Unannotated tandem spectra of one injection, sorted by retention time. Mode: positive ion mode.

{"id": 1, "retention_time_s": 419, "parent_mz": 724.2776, "peak_list": [[687.420, 11], [686.443, 271], [686.228, 34], [685.438, 999], [685.237, 60], [684.237, 61], [683.232, 146], [669.201, 16], [667.201, 34], [663.452, 23], [627.139, 12], [607.391, 45], [552.337, 17], [551.320, 34], [549.220, 14], [496.271, 16], [495.268, 38], [440.210, 10], [439.204, 26], [383.144, 11], [381.060, 12], [359.042, 12], [241.199, 17], [223.061, 12]]}

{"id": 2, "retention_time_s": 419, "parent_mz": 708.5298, "peak_list": [[705.489, 64], [664.441, 88], [663.455, 297], [643.277, 81], [610.421, 67], [609.391, 85], [608.390, 402], [607.393, 907], [553.339, 88], [552.345, 124], [551.328, 974], [551.012, 71], [506.150, 169], [497.301, 138], [496.279, 339], [495.721, 67], [495.263, 999], [440.207, 95], [439.202, 261], [383.135, 145], [376.305, 201], [363.163, 71], [348.015, 99], [345.226, 106], [328.094, 95], [147.114, 102]]}

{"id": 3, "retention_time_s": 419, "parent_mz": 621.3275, "peak_list": [[510.182, 146], [509.191, 963], [501.286, 91], [494.161, 75], [463.947, 124], [454.134, 88], [453.117, 218], [406.107, 101], [397.057, 244], [379.096, 88], [336.172, 91], [335.175, 169], [329.064, 107], [297.125, 283], [280.115, 270], [279.120, 999], [274.159, 81], [271.317, 101], [271.213, 335], [267.113, 91], [243.183, 156], [241.060, 290], [239.085, 78], [233.101, 117], [231.091, 78], [225.074, 85], [224.056, 111], [223.048, 439], [215.144, 172], [213.159, 91], [202.963, 179], [187.139, 85], [175.012, 72], [159.076, 189], [147.122, 81], [147.025, 104]]}

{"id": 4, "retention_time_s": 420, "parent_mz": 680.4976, "peak_list": [[678.458, 105], [665.459, 50], [664.463, 116], [663.462, 113], [644.303, 55], [643.294, 283], [622.315, 52], [608.388, 314], [607.390, 724], [566.242, 58], [565.257, 55], [553.318, 105], [552.328, 347], [551.327, 999], [550.488, 52], [509.189, 80], [497.263, 99], [496.267, 358], [495.265, 746], [493.524, 80], [454.135, 39], [453.123, 127], [441.208, 127], [440.198, 61], [439.202, 856], [384.145, 151], [383.144, 187], [327.077, 66], [298.288, 58], [297.166, 69], [280.112, 74], [279.114, 138], [222.985, 69], [163.121, 61], [147.122, 77]]}

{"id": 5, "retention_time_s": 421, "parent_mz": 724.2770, "peak_list": [[703.456, 15], [687.448, 27], [686.437, 319], [686.236, 45], [685.437, 999], [685.234, 64], [684.235, 60], [683.232, 218], [668.226, 16], [667.201, 32], [663.448, 25], [628.794, 13], [627.167, 12], [608.395, 24], [607.394, 53], [575.349, 10], [552.330, 12], [551.322, 43], [549.215, 12], [496.271, 14], [495.258, 51], [440.212, 11], [439.208, 26], [384.144, 13]]}

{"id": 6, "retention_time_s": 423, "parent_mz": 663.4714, "peak_list": [[609.407, 22], [608.398, 123], [607.394, 328], [607.106, 18], [565.257, 12], [558.805, 15], [553.340, 65], [553.146, 18], [552.332, 221], [551.891, 13], [551.330, 788], [527.377, 14], [506.251, 12], [497.269, 47], [496.271, 273], [495.265, 999], [485.009, 19], [442.214, 12], [441.209, 38], [440.207, 164], [439.203, 709], [384.147, 69], [383.141, 328], [363.164, 16], [345.167, 14], [328.087, 18], [327.081, 90], [308.099, 16], [307.117, 27], [251.043, 16], [242.061, 13], [201.133, 13], [197.050, 19], [148.121, 17], [147.117, 19], [91.054, 14]]}

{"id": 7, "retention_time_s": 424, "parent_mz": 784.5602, "peak_list": [[608.407, 70], [607.397, 148], [597.498, 96], [551.327, 55], [507.312, 58], [506.308, 78], [495.265, 93], [474.288, 78], [440.195, 156], [147.122, 93], [125.085, 101], [124.090, 243], [123.098, 162], [122.100, 999]]}

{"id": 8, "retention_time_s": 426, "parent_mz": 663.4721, "peak_list": [[661.500, 15], [624.230, 12], [610.389, 12], [609.402, 28], [608.395, 100], [607.393, 210], [604.638, 12], [577.843, 14], [553.337, 35], [552.330, 175], [551.328, 676], [497.280, 45], [496.266, 273], [495.786, 12], [495.265, 999], [456.971, 11], [441.211, 30], [440.205, 141], [439.204, 610], [427.987, 12], [410.925, 12], [384.149, 55], [383.143, 396], [382.883, 11], [363.175, 41], [328.087, 26], [327.080, 154], [307.115, 48], [251.053, 11], [147.118, 14]]}

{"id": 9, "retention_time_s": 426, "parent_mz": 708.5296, "peak_list": [[665.730, 75], [665.482, 46], [664.467, 89], [663.454, 329], [642.613, 66], [609.405, 107], [608.394, 306], [607.391, 999], [569.370, 43], [553.338, 75], [552.317, 162], [551.834, 37], [551.329, 745], [496.266, 462], [495.262, 755], [495.069, 55], [440.212, 220], [439.206, 709], [416.227, 53], [384.135, 199], [383.139, 133], [371.342, 43], [370.311, 75], [369.330, 71], [363.182, 43], [307.110, 82], [203.072, 59], [147.114, 57]]}

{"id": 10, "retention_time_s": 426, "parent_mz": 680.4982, "peak_list": [[664.455, 97], [663.454, 271], [609.397, 77], [608.404, 171], [607.389, 616], [603.432, 68], [553.327, 49], [552.338, 205], [551.331, 708], [537.376, 41], [497.297, 43], [496.273, 259], [495.262, 692], [448.521, 56], [441.205, 84], [440.208, 171], [439.204, 999], [395.427, 38], [384.151, 129], [383.145, 153], [363.170, 56], [328.077, 63], [327.084, 56], [320.346, 34], [307.115, 43], [297.287, 38], [251.088, 47], [240.229, 108], [209.185, 66], [196.174, 59], [192.177, 36], [171.163, 41], [156.131, 40], [143.129, 34]]}

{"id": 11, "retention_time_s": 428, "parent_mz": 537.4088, "peak_list": [[415.670, 395], [369.216, 999], [355.067, 370], [327.310, 506]]}

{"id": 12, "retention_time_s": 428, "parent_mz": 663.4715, "peak_list": [[661.483, 13], [645.560, 14], [643.537, 15], [609.409, 19], [608.396, 78], [607.670, 15], [607.391, 372], [586.643, 14], [554.325, 13], [553.325, 42], [552.332, 230], [551.332, 763], [550.295, 18], [533.116, 15], [505.492, 16], [504.188, 16], [497.276, 45], [496.269, 255], [495.268, 999], [441.213, 18], [440.875, 12], [440.204, 154], [439.207, 572], [384.153, 82], [383.143, 305], [364.181, 20], [363.180, 50], [362.395, 14], [328.081, 33], [327.082, 83], [321.352, 17], [308.126, 19], [279.186, 14], [252.050, 13], [251.049, 18], [147.116, 46]]}

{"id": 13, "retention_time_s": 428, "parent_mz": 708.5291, "peak_list": [[705.493, 46], [665.453, 100], [664.462, 214], [663.460, 313], [648.414, 34], [609.398, 117], [608.398, 195], [607.395, 768], [563.774, 71], [553.155, 48], [552.332, 177], [551.330, 560], [551.058, 27], [497.290, 82], [496.270, 258], [495.267, 999], [457.218, 53], [440.221, 133], [439.211, 454], [418.899, 73], [399.482, 32], [385.141, 32], [384.159, 36], [383.134, 153], [376.830, 58], [363.172, 49], [253.245, 59], [249.758, 63]]}

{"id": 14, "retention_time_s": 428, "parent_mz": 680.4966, "peak_list": [[665.480, 34], [664.456, 165], [663.462, 192], [609.388, 54], [608.402, 252], [607.575, 39], [607.392, 518], [567.200, 45], [560.434, 41], [554.040, 43], [553.338, 111], [552.330, 372], [552.091, 54], [551.335, 693], [497.280, 36], [496.273, 518], [495.266, 999], [449.239, 36], [446.447, 43], [441.210, 38], [440.209, 186], [439.205, 657], [385.153, 51], [384.140, 36], [383.139, 344], [363.172, 45], [339.331, 53], [329.678, 51], [327.068, 38], [276.169, 45], [251.069, 41]]}

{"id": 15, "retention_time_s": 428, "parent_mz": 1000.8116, "peak_list": [[896.010, 99], [697.481, 51], [667.668, 36], [665.457, 269], [664.455, 639], [663.454, 999], [609.381, 109], [608.391, 307], [607.390, 900], [604.281, 41], [554.355, 48], [553.324, 128], [552.320, 240], [551.326, 610], [496.268, 247], [495.265, 936], [441.210, 53], [439.200, 203], [364.181, 82], [342.255, 44], [341.392, 53], [341.253, 70], [340.401, 75], [340.225, 65], [339.306, 65], [338.340, 70], [338.251, 58], [337.115, 51], [336.320, 63], [336.063, 56], [333.334, 65], [332.183, 68], [307.116, 51], [104.848, 46]]}

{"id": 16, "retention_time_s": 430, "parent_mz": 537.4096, "peak_list": [[535.374, 340], [441.987, 679], [369.204, 999], [193.089, 500]]}

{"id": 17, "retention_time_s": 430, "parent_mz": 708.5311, "peak_list": [[687.459, 25], [665.471, 65], [664.452, 302], [663.458, 468], [610.424, 37], [609.399, 121], [608.394, 393], [607.395, 883], [569.318, 56], [553.332, 39], [552.329, 350], [551.336, 822], [498.267, 33], [497.287, 59], [496.277, 423], [495.266, 999], [441.211, 29], [440.206, 183], [439.209, 646], [383.146, 147], [364.181, 45], [363.181, 34], [338.346, 54], [327.080, 42], [311.298, 36], [260.170, 60], [251.049, 37], [147.115, 93]]}

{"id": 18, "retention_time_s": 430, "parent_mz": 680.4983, "peak_list": [[665.465, 62], [664.454, 56], [663.464, 170], [609.449, 33], [608.398, 315], [607.391, 719], [553.342, 54], [552.323, 149], [551.329, 999], [497.266, 59], [496.266, 311], [495.266, 745], [475.303, 28], [440.209, 83], [439.200, 421], [439.001, 62], [417.896, 34], [383.139, 109], [365.192, 42], [363.185, 70], [327.080, 58], [309.108, 43], [307.107, 39], [272.212, 37]]}

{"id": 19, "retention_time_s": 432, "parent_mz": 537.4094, "peak_list": [[535.384, 999], [534.623, 425], [534.351, 531], [466.452, 447], [388.389, 531], [369.204, 574], [313.275, 361], [286.185, 447], [282.295, 510], [279.155, 744], [225.047, 638], [220.112, 659], [104.054, 404]]}

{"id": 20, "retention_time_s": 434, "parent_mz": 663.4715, "peak_list": [[663.466, 57], [661.451, 46], [608.409, 63], [607.392, 292], [595.775, 63], [561.132, 31], [553.335, 59], [552.338, 229], [551.331, 667], [550.389, 29], [537.382, 36], [497.288, 33], [496.272, 366], [496.134, 24], [495.271, 999], [467.404, 29], [448.756, 44], [442.311, 31], [441.222, 20], [440.211, 64], [439.210, 460], [384.148, 59], [383.150, 286], [363.155, 56], [327.088, 182], [309.278, 31], [307.118, 60], [251.048, 40], [233.191, 43], [215.185, 66], [149.125, 53], [147.120, 47], [119.086, 80]]}

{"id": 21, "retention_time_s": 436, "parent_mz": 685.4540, "peak_list": [[683.492, 372], [683.372, 322], [552.309, 542], [537.394, 474], [496.264, 999], [429.322, 423], [397.345, 423], [384.153, 406], [326.769, 457], [300.186, 542], [291.231, 372], [286.174, 220], [261.168, 491], [173.087, 322]]}

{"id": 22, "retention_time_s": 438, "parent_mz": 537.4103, "peak_list": [[535.348, 892], [516.240, 384], [497.278, 999], [494.404, 400], [369.198, 707], [363.160, 492], [307.117, 430], [266.323, 492], [256.145, 523], [253.215, 738], [165.155, 523], [160.067, 569]]}

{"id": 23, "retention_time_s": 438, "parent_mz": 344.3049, "peak_list": [[342.410, 221], [342.237, 532], [329.267, 701], [328.261, 999], [196.121, 402], [160.075, 247], [146.027, 272]]}

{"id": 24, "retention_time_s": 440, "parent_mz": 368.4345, "peak_list": [[368.432, 999], [343.005, 49], [301.214, 54], [285.322, 41], [284.296, 340], [199.970, 36], [186.199, 73]]}

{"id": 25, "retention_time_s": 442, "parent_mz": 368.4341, "peak_list": [[366.372, 208], [336.273, 219], [312.243, 144], [286.303, 128], [285.296, 198], [284.296, 999], [240.231, 176], [184.204, 128], [88.075, 187]]}

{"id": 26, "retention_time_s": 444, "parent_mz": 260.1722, "peak_list": [[198.090, 85], [188.073, 202], [187.096, 108], [186.095, 99], [176.066, 400], [175.066, 999], [173.079, 130], [147.067, 157], [146.058, 99], [130.067, 153]]}

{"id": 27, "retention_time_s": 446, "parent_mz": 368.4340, "peak_list": [[366.380, 284], [366.240, 378], [324.330, 513], [284.297, 999], [229.168, 270]]}

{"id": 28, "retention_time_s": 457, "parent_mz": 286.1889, "peak_list": [[284.343, 149], [244.139, 130], [202.090, 205], [201.061, 168], [200.072, 149], [199.069, 130], [188.072, 385], [187.065, 155], [186.058, 999], [176.072, 192], [175.065, 434], [172.074, 199], [170.065, 149], [159.064, 99], [146.061, 174]]}

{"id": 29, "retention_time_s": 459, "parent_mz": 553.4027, "peak_list": [[551.626, 43], [551.354, 44], [550.646, 61], [550.432, 22], [536.524, 19], [317.230, 28], [315.187, 43], [314.186, 115], [313.759, 21], [313.182, 999], [312.879, 16], [312.187, 28], [288.183, 24], [287.178, 28], [286.174, 26], [263.198, 82], [260.180, 26]]}

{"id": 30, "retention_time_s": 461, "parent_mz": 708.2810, "peak_list": [[708.278, 65], [685.256, 56], [671.244, 59], [670.228, 132], [669.235, 508], [668.747, 71], [668.239, 219], [667.240, 999], [653.218, 46], [652.224, 59], [651.201, 138], [589.272, 47], [551.293, 47], [527.598, 83], [481.074, 43], [478.157, 53], [477.167, 58], [463.065, 58], [462.066, 43], [446.041, 67], [433.133, 114], [417.115, 59], [415.112, 52], [405.018, 43], [403.109, 47], [399.090, 62], [385.074, 50], [364.778, 55], [335.049, 59], [333.058, 53], [317.041, 67], [315.062, 61], [301.026, 110], [279.099, 44], [253.063, 41], [161.020, 56]]}

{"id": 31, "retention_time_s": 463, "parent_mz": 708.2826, "peak_list": [[685.251, 137], [671.229, 150], [670.236, 140], [669.243, 672], [668.249, 399], [667.243, 999], [664.454, 59], [656.329, 50], [651.206, 179], [612.185, 61], [611.166, 111], [603.407, 50], [595.137, 59], [539.082, 68], [517.198, 52], [481.090, 52], [443.115, 59], [435.125, 50], [422.103, 48], [417.127, 57], [415.113, 148], [401.142, 70], [399.148, 52], [388.993, 83], [385.093, 61], [383.093, 107], [362.081, 63], [343.041, 105], [335.072, 74], [333.068, 124], [320.070, 61], [319.042, 92], [317.059, 68], [315.048, 85], [299.033, 150], [107.079, 74]]}

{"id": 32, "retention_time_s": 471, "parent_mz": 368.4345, "peak_list": [[366.886, 666], [221.247, 633], [159.092, 999]]}

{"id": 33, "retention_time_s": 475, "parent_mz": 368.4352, "peak_list": [[326.319, 999], [226.243, 949]]}

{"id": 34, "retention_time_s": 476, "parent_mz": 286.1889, "peak_list": [[284.324, 111], [284.245, 148], [255.136, 100], [214.091, 180], [212.100, 143], [202.084, 106], [201.089, 159], [200.085, 111], [198.090, 159], [188.071, 180], [186.059, 618], [185.090, 137], [176.060, 132], [175.062, 999], [147.064, 132], [146.061, 148], [119.071, 190]]}

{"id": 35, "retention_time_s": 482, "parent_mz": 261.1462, "peak_list": [[218.148, 177], [186.103, 261], [176.051, 252], [175.060, 999], [162.056, 233], [159.068, 271], [146.062, 205], [119.085, 346]]}

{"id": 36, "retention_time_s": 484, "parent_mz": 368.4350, "peak_list": [[352.392, 999], [285.289, 962], [284.293, 555], [203.991, 925], [185.113, 703]]}

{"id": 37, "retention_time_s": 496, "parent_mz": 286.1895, "peak_list": [[284.304, 104], [284.206, 266], [240.151, 133], [202.084, 144], [200.068, 150], [190.080, 127], [188.069, 167], [187.054, 346], [186.054, 560], [176.068, 312], [175.066, 999], [174.052, 242], [172.082, 156], [165.056, 133], [160.079, 121], [154.068, 139], [147.076, 167], [122.102, 144], [119.071, 150]]}

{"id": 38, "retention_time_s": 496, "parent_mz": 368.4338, "peak_list": [[368.428, 999], [284.297, 211], [142.954, 78], [141.093, 65]]}

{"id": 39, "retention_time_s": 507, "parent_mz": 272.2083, "peak_list": [[270.188, 999], [198.134, 204], [189.064, 262], [187.095, 184], [186.082, 262], [185.085, 621], [184.077, 892], [173.087, 204], [172.074, 252], [159.070, 882], [158.193, 262], [147.053, 252]]}

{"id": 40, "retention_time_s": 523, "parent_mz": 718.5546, "peak_list": [[579.534, 198], [578.524, 492], [577.517, 999], [574.479, 53], [394.225, 72], [339.295, 53], [313.268, 120], [308.301, 175], [283.288, 70], [282.278, 131], [265.259, 211], [239.250, 200], [167.135, 72], [166.172, 81], [109.120, 64], [95.088, 64], [93.066, 111], [85.109, 83], [81.072, 120]]}

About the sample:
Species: Pseudomonas aeruginosa
Acquired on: microTOF LC
Preparation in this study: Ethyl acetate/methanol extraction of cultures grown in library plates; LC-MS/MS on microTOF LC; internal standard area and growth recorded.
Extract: ethyl acetate/methanol
Genotype: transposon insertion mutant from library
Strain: PA14
Dataset: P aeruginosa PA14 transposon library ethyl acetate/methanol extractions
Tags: proteomics
MassIVE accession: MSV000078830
